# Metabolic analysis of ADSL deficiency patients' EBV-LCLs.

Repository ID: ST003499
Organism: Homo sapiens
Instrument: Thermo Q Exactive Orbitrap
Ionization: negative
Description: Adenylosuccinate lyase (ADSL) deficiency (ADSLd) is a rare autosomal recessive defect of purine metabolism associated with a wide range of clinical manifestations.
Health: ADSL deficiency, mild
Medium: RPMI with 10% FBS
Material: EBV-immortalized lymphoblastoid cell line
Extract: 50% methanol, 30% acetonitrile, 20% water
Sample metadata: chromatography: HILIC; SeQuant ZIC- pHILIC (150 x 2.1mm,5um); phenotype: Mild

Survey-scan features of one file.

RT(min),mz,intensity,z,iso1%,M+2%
10.58,107.934,2.9e5,-,-,-
10.58,153.036,2.0e5,-,-,-
10.58,199.007,1.4e5,-,-,-
10.58,196.867,1.3e5,-,-,-
10.58,215.093,1.3e5,-,-,-
10.58,329.124,1.1e5,-,-,-
10.58,205.072,9.9e4,-,-,-
10.58,245.103,8.3e4,-,-,-
10.58,273.992,7.8e4,-,-,-
10.58,116.935,6.7e4,-,-,-
10.58,371.066,5.9e4,-,-,-
10.60,99.045,2.8e5,-,-,-
10.60,173.045,2.6e5,-,-,-
10.60,215.056,2.3e5,-,-,-
10.60,366.991,1.8e5,-,-,-
10.60,229.072,1.6e5,-,-,-
10.60,194.869,1.4e5,-,-,-
10.60,114.936,1.4e5,-,-,-
10.60,424.034,1.3e5,-,-,-
10.60,203.056,1.2e5,-,-,-
10.60,217.072,1.2e5,-,-,-
10.60,174.077,1.1e5,-,-,-
10.60,344.024,1.0e5,-,-,-
10.60,216.088,9.6e4,-,-,-
10.60,293.081,8.5e4,-,-,-
10.60,71.014,7.8e4,-,-,-
10.60,305.931,6.8e4,-,-,-
10.60,153.067,6.4e4,-,-,-
10.62,140.072,4.8e5,-,-,-
10.62,653.141,3.1e5,1,30,-
10.62,406.002,1.6e5,-,-,-
10.62,369.987,1.5e5,-,-,-
10.62,679.107,1.0e5,-,-,-
10.62,322.072,1.0e5,-,-,-
10.62,180.989,9.3e4,-,-,-
10.62,254.078,8.6e4,-,-,-
10.62,216.099,5.0e4,-,-,-
10.64,305.045,3.5e5,-,-,-
10.64,76.521,3.1e5,-,-,-
10.64,657.126,2.5e5,-,-,-
10.64,367.990,2.4e5,-,-,-
10.64,321.088,2.4e5,-,-,-
10.64,304.061,2.1e5,-,-,-
10.64,288.066,1.6e5,-,-,-
10.64,260.089,1.4e5,-,-,-
10.64,388.000,1.2e5,-,-,-
10.64,177.034,1.0e5,-,-,-
10.64,517.165,5.7e4,-,-,-
10.66,73.029,5.8e5,-,-,-
10.66,635.144,5.5e5,1,25,-
10.66,497.094,4.6e5,-,-,-
10.66,262.087,2.5e5,-,-,-
10.66,257.078,2.2e5,-,-,-
10.66,519.076,1.5e5,-,-,-
10.66,245.067,1.2e5,-,-,-
10.66,228.099,1.1e5,-,-,-
10.66,371.986,1.0e5,-,-,-
10.66,93.018,9.8e4,-,-,-
10.66,247.082,7.0e4,-,-,-
10.66,104.060,5.3e4,-,-,-
10.68,306.091,6.4e5,-,-,-
10.68,80.965,5.2e5,-,-,-
10.68,306.022,3.1e5,-,-,-
10.68,146.067,2.8e5,-,-,-
10.68,145.051,2.5e5,-,-,-
10.68,188.963,2.2e5,-,-,-
10.68,493.109,1.6e5,-,-,-
10.68,306.048,1.5e5,-,-,-
10.68,135.541,1.1e5,-,-,-
10.70,306.132,3.3e5,-,-,-
10.70,78.959,2.1e5,-,-,-
10.70,258.039,1.3e5,-,-,-
10.70,231.087,1.2e5,-,-,-
10.70,515.091,6.5e4,-,-,-
10.72,202.003,4.4e5,-,-,-
10.72,129.019,3.8e5,-,-,-
10.72,125.900,3.5e5,-,-,-
10.72,143.071,2.8e5,-,-,-
10.72,184.002,1.4e5,-,-,-
10.72,250.093,1.2e5,-,-,-
10.72,476.116,7.3e4,-,-,-
10.72,74.023,6.3e4,-,-,-
10.75,809.157,5.7e5,1,34,-
10.75,293.099,5.6e5,-,-,-
10.75,186.026,1.4e5,-,-,-
10.75,170.046,1.2e5,-,-,-
10.77,191.020,6.2e5,-,-,-
10.77,146.026,5.1e5,-,-,-
10.77,146.023,3.3e5,-,-,-
10.77,146.060,3.1e5,-,-,-
10.77,484.117,2.5e5,-,-,-
10.77,357.134,2.3e5,-,-,-
10.77,144.067,1.9e5,-,-,-
10.77,831.139,1.7e5,-,-,-
10.77,331.046,1.6e5,-,-,-
10.77,71.014,1.6e5,-,-,-
10.79,175.025,6.2e5,-,-,-
10.79,146.066,4.9e5,-,-,-
10.79,183.971,3.9e5,-,-,-
10.79,125.900,3.7e5,-,-,-
